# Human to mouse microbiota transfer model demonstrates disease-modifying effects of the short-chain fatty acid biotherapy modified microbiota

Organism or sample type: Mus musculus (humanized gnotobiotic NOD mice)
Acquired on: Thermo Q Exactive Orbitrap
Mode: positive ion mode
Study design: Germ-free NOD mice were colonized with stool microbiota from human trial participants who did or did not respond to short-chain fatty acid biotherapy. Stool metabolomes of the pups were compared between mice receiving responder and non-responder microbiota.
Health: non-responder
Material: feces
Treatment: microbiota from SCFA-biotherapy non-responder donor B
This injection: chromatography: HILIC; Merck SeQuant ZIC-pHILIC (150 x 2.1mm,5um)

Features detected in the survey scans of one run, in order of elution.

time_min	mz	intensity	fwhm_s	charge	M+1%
15.32	102.0632	4.1e6	16	-	-
15.32	275.1358	2.7e6	25	-	-
15.32	134.0815	2.4e6	17	-	-
15.32	381.1868	1.7e6	27	-	-
15.33	266.0868	3.4e6	18	-	-
15.33	118.0750	3.1e6	7	-	-
15.33	118.1195	1.9e6	16	-	-
15.33	386.2035	1.5e6	14	-	-
15.33	339.1066	1.2e6	20	-	-
15.35	266.1535	3.2e6	20	-	-
15.35	119.0836	2.6e6	16	-	-
15.35	130.1592	2.4e6	42	-	-
15.35	118.0520	2.0e6	13	-	-
15.35	266.1776	1.7e6	5	-	-
15.36	501.2305	3.0e6	16	-	-
15.36	139.0686	1.4e6	17	-	-
15.36	279.1341	1.1e6	16	-	-
15.38	288.1076	2.0e6	16	-	-
15.38	321.1442	1.6e6	15	-	-
15.38	344.2547	1.4e6	16	-	-
15.38	254.0696	9.8e5	27	-	-
15.39	232.0456	2.0e6	13	-	-
15.39	247.1444	1.5e6	55	-	-
15.39	230.1028	1.4e6	13	-	-
15.42	266.0931	3.6e6	16	-	-
15.42	373.1597	3.4e6	18	-	-
15.42	331.1499	3.4e6	29	-	-
15.42	289.1513	2.2e6	16	-	-
15.42	570.4233	1.4e6	15	-	-
15.42	247.1656	1.2e6	26	-	-
15.42	449.1888	1.2e6	35	-	-
15.42	295.1140	1.1e6	22	-	-
15.42	223.0932	1.1e6	17	-	-
15.44	118.1015	4.3e6	6	-	-
15.44	148.0972	3.6e6	15	-	-
15.44	118.0690	1.7e6	5	-	-
15.44	374.1448	1.3e6	24	-	-
15.45	87.0441	4.4e6	15	-	-
15.45	203.1145	4.4e6	14	-	-
15.45	346.1352	3.8e6	15	-	-
15.45	266.1741	2.1e6	8	-	-
15.45	86.0601	1.9e6	17	-	-
15.45	163.0606	1.5e6	20	-	-
15.45	245.1864	1.2e6	21	-	-
15.45	304.1034	1.1e6	16	-	-
15.45	326.1713	1.1e6	10	-	-
15.47	345.1649	3.8e6	16	1	30
15.47	126.0222	3.6e6	17	-	-
15.47	260.0535	1.2e6	7	-	-
15.49	262.1038	4.0e6	20	-	-
15.50	212.1218	3.5e6	17	-	-
15.50	310.1765	2.4e6	26	-	-
15.50	415.1463	2.0e6	16	-	-
15.50	122.0813	1.7e6	19	-	-
15.50	233.1250	1.2e6	14	-	-
15.50	265.1398	1.0e6	22	-	-
15.50	322.1328	9.7e5	15	-	-
15.52	233.1136	1.1e6	20	-	-
15.52	165.0954	9.9e5	9	-	-
15.53	458.2278	1.1e6	28	-	-
15.53	419.2041	1.0e6	14	-	-
15.55	360.1493	2.9e6	66	-	-
15.55	291.1551	2.8e6	19	-	-
15.55	219.0271	2.7e6	16	-	-
15.55	234.0977	1.9e6	19	-	-
15.55	111.0442	1.7e6	20	-	-
15.55	291.1192	1.7e6	19	-	-
15.55	263.1244	1.4e6	19	-	-
15.55	162.0876	1.4e6	15	-	-
15.55	362.1443	1.1e6	14	-	-
15.55	229.1301	9.9e5	27	-	-
15.56	272.1359	5.4e6	18	-	-
15.56	129.0549	4.7e6	22	-	-
15.56	403.1349	4.4e6	16	1	15
15.56	352.1607	3.8e6	26	-	-
15.56	280.1395	3.4e6	19	-	-
15.56	495.2881	3.4e6	66	-	-
15.56	110.0602	2.2e6	25	-	-
15.56	447.2090	1.7e6	21	-	-
15.56	319.1260	1.5e6	26	-	-
15.56	422.1062	1.4e6	15	-	-
15.58	302.1349	2.2e6	21	-	-
15.58	283.1411	1.7e6	11	-	-
15.58	318.1669	1.4e6	13	-	-
15.58	406.2196	1.2e6	17	-	-
15.58	367.1715	1.1e6	21	-	-
15.59	418.2306	2.0e6	19	-	-
15.59	302.0993	1.2e6	17	-	-
15.59	368.1933	1.0e6	16	-	-
15.61	310.1505	2.2e6	20	-	-
15.61	452.2156	2.2e6	16	-	-
15.61	469.2037	2.1e6	27	-	-
15.61	333.1779	1.9e6	27	-	-
15.61	375.1170	1.1e6	16	-	-
15.61	184.0281	1.1e6	16	-	-
15.61	295.1653	9.8e5	20	-	-
15.62	277.1228	3.2e6	24	-	-
15.62	220.0821	2.8e6	22	-	-
15.62	285.1448	2.3e6	13	-	-
15.62	326.1451	1.6e6	46	-	-
15.62	272.0983	1.1e6	16	-	-
15.62	359.1428	1.0e6	15	-	-
15.64	287.1362	3.2e6	19	-	-
15.64	281.1224	2.1e6	14	-	-
15.64	272.1599	1.6e6	18	-	-
15.64	205.1188	1.3e6	20	-	-
15.64	304.1510	1.2e6	16	-	-
15.64	186.0746	1.2e6	22	-	-
15.64	218.1220	1.0e6	14	-	-
15.65	319.1488	3.1e6	22	-	-
15.65	288.1199	1.4e6	10	-	-
15.65	446.1941	1.3e6	24	-	-
15.65	398.1654	1.1e6	17	-	-
15.67	297.0970	3.1e6	16	-	-
15.67	246.1091	2.2e6	15	-	-
15.67	206.1030	1.4e6	21	-	-
15.67	421.1934	1.4e6	19	-	-
15.67	241.1188	1.3e6	14	-	-
15.67	528.2314	1.2e6	18	-	-
15.67	421.1463	1.1e6	40	-	-
15.67	408.1658	1.0e6	19	-	-
15.68	195.0295	3.0e6	13	-	-
15.68	316.1871	2.0e6	16	-	-
15.68	150.0765	1.4e6	13	-	-
15.68	343.1871	1.4e6	15	-	-
15.68	347.1575	1.1e6	28	-	-
15.70	278.0876	2.3e6	13	-	-
15.70	327.1552	1.7e6	22	-	-
15.70	348.0708	1.4e6	15	-	-
15.70	365.1063	1.2e6	41	-	-
15.71	264.6193	5.1e6	14	2	32
15.71	231.0982	2.5e6	12	-	-
15.73	382.1728	3.0e6	22	-	-
15.74	342.1665	4.2e6	16	-	-
15.74	212.0674	9.8e5	15	-	-
15.76	445.1934	4.4e6	32	-	-
15.76	324.1296	2.7e6	21	-	-
15.76	340.1877	1.6e6	30	-	-
15.76	389.1189	1.4e6	19	-	-
15.76	416.1783	1.2e6	13	-	-
15.76	206.0666	1.1e6	13	-	-
15.76	224.1285	1.1e6	44	-	-
15.78	360.1771	4.9e6	18	1	25
15.78	398.1331	3.0e6	17	-	-
15.78	290.0875	2.1e6	21	1	20
15.78	254.1240	1.4e6	25	-	-
15.78	222.6144	1.3e6	14	-	-
15.79	269.1864	2.6e6	56	-	-
15.81	399.1453	4.4e6	20	-	-
15.81	232.0822	1.7e6	19	-	-
15.82	444.2217	1.6e6	15	1	37
15.84	311.1609	5.5e6	17	-	-
15.84	367.1143	2.3e6	17	1	26
15.84	235.0928	1.3e6	19	-	-
15.85	113.0711	2.3e6	14	-	-
15.85	193.1636	1.3e6	17	-	-
15.87	198.0855	3.2e6	17	-	-
15.87	177.1003	1.1e6	13	-	-
15.88	317.1460	4.4e6	19	-	-
15.88	306.1493	1.5e6	17	-	-
15.88	344.1568	1.3e6	17	-	-
15.88	225.1240	1.2e6	14	-	-
15.88	354.1667	1.2e6	19	-	-
15.90	298.1040	4.4e6	27	1	17
15.90	244.1297	1.6e6	16	-	-
15.91	339.1545	1.6e6	16	-	-
15.93	127.0687	2.2e6	14	-	-
15.93	233.1250	1.4e6	17	-	-
15.93	296.1613	1.3e6	16	-	-
15.94	273.1200	3.0e6	15	1	17
15.94	337.1982	1.3e6	32	-	-
15.94	295.1505	1.1e6	15	-	-
15.96	452.1767	1.7e6	19	-	-
15.96	330.1186	1.5e6	16	-	-
15.96	324.1921	1.4e6	16	-	-
15.96	312.1562	1.1e6	11	-	-
15.96	209.1404	1.1e6	16	-	-
15.97	614.3021	1.8e6	30	1	35
15.97	325.1494	1.4e6	14	-	-
15.97	398.1924	1.3e6	23	-	-
15.97	303.1181	1.2e6	14	-	-
15.97	366.1304	1.1e6	15	-	-
15.99	332.1569	3.3e6	15	1	18
15.99	370.1732	3.0e6	17	-	-
15.99	278.1868	2.0e6	18	-	-
15.99	110.0572	1.1e6	12	-	-
15.99	132.1022	1.0e6	18	-	-
16.00	287.1237	1.5e6	15	-	-
16.00	509.2628	1.0e6	19	-	-
16.02	289.0958	1.2e6	48	-	-
16.04	341.1228	5.2e6	16	-	-
16.04	472.2084	4.2e6	32	-	-
16.04	289.1149	2.9e6	18	-	-
16.04	261.1564	1.7e6	13	-	-
16.04	428.2474	1.6e6	18	-	-
16.05	310.1767	1.9e6	21	-	-
16.05	390.1999	1.0e6	23	-	-
16.07	307.0963	2.3e6	16	-	-
16.07	294.1309	1.6e6	26	-	-
16.07	393.1871	1.5e6	21	-	-
16.07	234.0438	1.3e6	14	-	-
16.07	339.1071	1.1e6	13	-	-
16.07	285.1446	1.1e6	15	-	-
16.08	257.1502	4.0e6	20	-	-
16.11	319.1621	4.4e6	18	1	16
16.11	233.1502	4.2e6	16	-	-
16.11	271.1286	2.4e6	14	-	-
16.11	192.1389	1.4e6	58	-	-
16.11	473.2120	1.2e6	28	-	-
16.11	251.1135	1.1e6	13	-	-
16.13	351.1770	4.5e6	45	-	-
16.13	314.1840	1.9e6	14	-	-
16.13	270.1454	1.7e6	29	-	-
16.14	351.2127	5.1e6	32	1	20
16.14	486.1823	1.7e6	30	-	-
16.14	335.1588	1.3e6	21	-	-
16.14	286.1761	1.2e6	15	-	-
16.16	417.1869	3.2e6	25	1	27
16.16	437.1885	1.2e6	26	-	-
16.17	261.1449	2.4e6	14	-	-
16.17	288.0761	1.1e6	18	-	-
16.19	221.0774	2.0e6	16	-	-
16.19	389.1338	1.3e6	19	-	-
16.19	408.2333	1.1e6	15	-	-
16.21	291.1550	2.0e6	23	-	-
16.22	361.1591	3.7e6	17	-	-
16.24	407.2294	2.9e6	18	-	-
16.24	343.1617	1.6e6	21	-	-
16.24	233.1138	1.4e6	11	-	-
16.24	338.1837	1.2e6	14	-	-
16.24	269.1363	1.0e6	13	-	-
16.25	98.0602	3.5e6	14	-	-
16.25	381.0800	2.7e6	47	-	-
16.25	463.2042	2.6e6	95	-	-
16.25	171.1497	1.9e6	21	-	-
16.27	404.2149	4.3e6	31	-	-
16.27	309.1295	1.3e6	21	-	-
16.28	334.1615	5.1e6	20	-	-
16.28	197.0985	2.4e6	16	2	27
16.28	345.1063	1.7e6	19	-	-
16.28	456.2139	1.5e6	36	1	32
16.31	402.2018	9.9e5	33	1	35
16.33	271.1409	5.5e6	19	2	30
16.33	395.2022	1.8e6	18	-	-
16.34	296.1346	1.3e6	56	-	-
16.36	264.0720	2.2e6	17	-	-
16.36	172.0722	1.0e6	18	-	-
16.38	285.1569	1.6e6	21	-	-
16.39	416.2153	2.2e6	19	1	19
16.39	325.1610	2.1e6	24	-	-
16.39	239.1507	1.3e6	33	-	-
16.39	267.1352	1.2e6	12	-	-
16.42	205.1190	1.4e6	14	-	-
16.42	262.0500	1.0e6	17	-	-
16.44	317.1463	3.9e6	21	1	12
16.44	284.1222	1.1e6	13	-	-
16.45	327.1070	4.6e6	17	1	14
16.45	278.0876	1.7e6	24	-	-
16.50	219.0981	1.6e6	13	-	-
16.51	329.0981	2.8e6	14	1	18
16.51	234.1090	1.5e6	19	-	-
16.51	391.1470	1.2e6	18	-	-
16.53	258.1453	1.0e6	18	-	-
16.56	326.0496	3.3e6	96	-	-
16.56	253.1191	1.2e6	17	-	-
16.56	282.1934	1.1e6	23	-	-
16.58	377.1550	2.9e6	16	1	27
16.58	148.0972	2.9e6	53	-	-
16.58	366.1883	1.6e6	16	-	-
16.59	205.0825	2.0e6	17	-	-
16.62	372.1156	1.4e6	43	-	-
16.64	276.1553	2.6e6	16	1	15
16.64	413.2289	1.2e6	16	-	-
16.64	246.1090	1.1e6	18	-	-
16.65	349.1246	1.5e6	19	-	-
16.65	471.2197	1.4e6	23	-	-
16.67	329.1564	2.0e6	17	-	-
16.67	301.1165	1.4e6	19	1	34
16.67	543.1336	1.2e6	40	-	-
16.68	393.2139	2.9e6	18	1	24
16.70	344.1818	1.1e6	25	-	-
16.71	522.2036	1.9e6	44	-	-
16.71	285.1813	1.7e6	43	-	-
16.73	160.9018	2.4e6	43	-	-
16.75	217.1300	1.0e6	22	-	-
16.76	230.6118	2.3e6	18	2	25
16.78	94.9297	2.9e6	43	-	-
16.78	275.0765	1.0e6	15	-	-
16.79	176.8758	2.5e6	34	-	-
16.79	310.1767	1.4e6	12	-	-
16.81	403.2557	1.9e6	15	1	29
16.81	132.1022	1.8e6	28	-	-
16.81	286.1516	1.4e6	17	-	-
16.82	144.0658	4.3e6	47	-	-
16.82	181.0905	1.5e6	49	-	-
16.84	257.0904	4.4e6	13	-	-
16.85	304.1615	1.3e6	20	-	-
16.87	244.1297	1.3e6	13	-	-
16.87	247.1049	1.1e6	14	-	-
16.88	218.0431	3.5e6	38	-	-
16.88	350.1459	1.8e6	30	-	-
16.88	285.0963	1.3e6	13	-	-
16.88	191.1396	1.2e6	13	-	-
16.90	320.1097	2.8e6	16	1	13
16.90	160.1336	1.3e6	16	-	-
16.90	563.2301	1.2e6	32	-	-
16.91	584.1593	2.8e6	26	1	29
16.91	347.2291	2.7e6	17	-	-
16.91	232.1410	2.4e6	20	-	-
16.94	308.1289	1.1e6	15	-	-
16.96	163.0801	2.2e6	52	-	-
16.97	437.2398	2.6e6	15	1	32
16.97	227.1143	1.9e6	15	-	-
16.99	287.1011	2.0e6	23	-	-
16.99	277.1036	1.4e6	15	-	-
17.00	395.0737	2.9e6	17	-	-
17.00	362.1689	1.7e6	28	-	-
17.00	198.1607	1.0e6	23	-	-
17.02	389.1917	1.2e6	16	-	-
17.02	457.2038	1.1e6	26	-	-
17.03	449.2400	2.4e6	22	-	-
17.03	420.1972	1.5e6	19	-	-
17.03	309.0867	1.3e6	17	-	-
17.03	388.2083	1.2e6	18	-	-
17.03	273.1565	1.2e6	17	-	-
17.05	190.1191	1.7e6	15	-	-
17.05	371.1816	1.2e6	15	-	-
17.05	451.2569	1.2e6	26	-	-
17.06	265.1299	5.3e6	22	-	-
17.06	319.1222	4.3e6	14	-	-
17.06	491.3006	1.9e6	64	-	-
17.06	495.2308	1.1e6	26	-	-
17.06	235.1294	1.0e6	15	-	-
17.06	426.1985	9.9e5	26	-	-
17.08	399.2246	5.1e6	17	1	22
17.08	327.1476	3.1e6	20	-	-
17.08	379.1001	2.6e6	16	-	-
17.08	363.1514	2.6e6	15	-	-
17.08	675.2703	2.5e6	12	-	-
17.08	323.1557	1.8e6	14	-	-
17.08	233.1502	1.4e6	12	-	-
17.08	659.2960	1.4e6	11	-	-
17.08	530.2508	1.4e6	15	-	-
17.08	490.1804	1.3e6	20	-	-
17.08	322.1690	1.2e6	14	-	-
17.08	454.2117	9.8e5	37	-	-
17.10	347.1676	4.5e6	14	-	-
17.10	345.1646	1.7e6	18	-	-
17.13	319.1927	3.4e6	15	-	-
17.14	349.1364	1.6e6	17	-	-
17.14	287.1429	1.3e6	24	-	-
17.14	717.4681	1.3e6	61	-	-
17.14	676.2721	1.2e6	9	-	-
17.14	525.2414	1.0e6	12	-	-
17.14	319.3099	9.7e5	10	-	-
17.16	279.1555	2.9e6	34	-	-
17.16	377.1307	1.3e6	26	-	-
17.16	684.2555	1.2e6	38	-	-
17.16	421.1948	1.2e6	14	-	-
17.16	277.1224	1.0e6	19	-	-
17.16	422.2138	1.0e6	36	-	-
17.17	293.1714	3.9e6	14	-	-
17.17	301.0437	1.5e6	15	-	-
17.17	369.1779	1.3e6	20	-	-
17.17	423.1361	1.2e6	23	-	-
17.19	335.1568	3.8e6	16	-	-
17.19	391.1467	1.2e6	18	-	-
17.19	516.2050	1.0e6	6	-	-
17.20	255.1708	5.3e6	52	1	15
17.20	491.2394	1.5e6	18	-	-
17.20	334.1271	1.1e6	34	-	-
17.22	272.1359	5.0e6	15	1	15
17.26	222.1088	2.4e6	15	-	-
17.26	216.6143	1.3e6	17	-	-
17.28	453.2066	3.1e6	33	-	-
17.29	146.1543	2.8e6	26	-	-
17.29	352.1147	1.1e6	14	-	-
17.32	344.1567	3.0e6	18	-	-
17.32	278.0876	1.5e6	18	-	-
17.32	209.1396	1.4e6	13	-	-
17.32	405.1976	1.2e6	15	-	-
17.32	451.2037	1.1e6	19	-	-
17.34	387.1619	1.4e6	19	-	-
17.35	425.2143	3.4e6	18	1	18
17.35	365.1674	2.4e6	23	1	18
17.40	358.1694	1.7e6	24	1	35
17.40	347.1231	1.3e6	18	-	-
17.43	242.1869	1.6e6	84	1	18
17.45	422.1707	3.6e6	27	1	21
17.45	160.0762	1.0e6	43	-	-
17.45	508.2305	1.0e6	36	-	-
17.46	160.0973	3.4e6	44	-	-
17.46	400.2082	3.4e6	16	-	-
17.46	277.1758	2.4e6	35	1	18
17.46	413.1229	1.6e6	14	1	16
17.46	198.1131	1.5e6	39	-	-
17.46	386.1930	1.2e6	13	1	27
17.48	383.1239	3.4e6	18	1	19
17.48	329.1571	2.8e6	16	1	16
17.51	405.2192	1.3e6	25	-	-
